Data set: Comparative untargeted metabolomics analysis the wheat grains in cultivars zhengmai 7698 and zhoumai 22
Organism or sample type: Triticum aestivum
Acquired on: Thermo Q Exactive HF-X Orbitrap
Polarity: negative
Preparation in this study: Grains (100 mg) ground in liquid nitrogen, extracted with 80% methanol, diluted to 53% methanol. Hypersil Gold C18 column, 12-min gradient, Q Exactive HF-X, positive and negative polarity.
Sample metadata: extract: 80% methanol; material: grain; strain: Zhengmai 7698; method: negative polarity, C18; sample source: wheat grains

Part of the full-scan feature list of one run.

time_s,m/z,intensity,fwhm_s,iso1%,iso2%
700,966.7389,1.6e6,16,-,-
700,534.4897,1.4e6,8,-,-
700,802.7872,1.2e6,8,-,-
700,390.8602,1.1e6,21,-,-
700,571.8507,4.0e6,18,50,-
700,898.7510,2.8e6,16,31,18
700,828.5430,2.4e6,8,46,-
700,734.7993,1.4e6,13,39,-
700,765.7837,1.3e6,13,-,-
700,846.5064,1.2e6,7,62,-
700,831.7658,1.0e6,14,73,93
701,701.8084,2.2e6,15,-,-
701,669.8199,1.5e6,12,-,-
701,674.8049,1.5e6,15,-,-
701,826.5321,1.3e6,6,51,-
701,567.8392,1.3e6,11,-,-
702,866.5146,1.2e6,9,-,-
702,568.8213,1.0e6,11,-,-
702,174.9359,2.1e6,9,-,-
703,174.9138,3.0e6,8,-,-
703,506.8512,2.6e6,15,14,-
703,666.8116,1.6e6,12,-,-
703,174.9757,1.4e6,6,-,-
703,304.8177,1.4e6,6,-,-
703,830.7634,4.7e6,14,-,-
703,855.5037,3.2e6,20,51,-
703,865.5090,2.7e6,10,-,-
703,769.7959,1.7e6,17,-,-
703,601.8329,1.6e6,12,-,-
703,798.5058,1.6e6,12,-,-
703,174.8348,1.6e6,4,-,-
703,702.8078,1.5e6,19,-,-
703,636.8079,1.3e6,11,-,-
703,704.7993,1.3e6,14,-,-
703,742.7917,1.2e6,16,-,-
703,175.0779,1.2e6,5,-,-
703,697.7966,1.1e6,12,-,-
703,221.6325,1.0e6,15,-,-
704,762.7756,5.2e6,14,19,-
704,548.8535,1.5e6,16,-,-
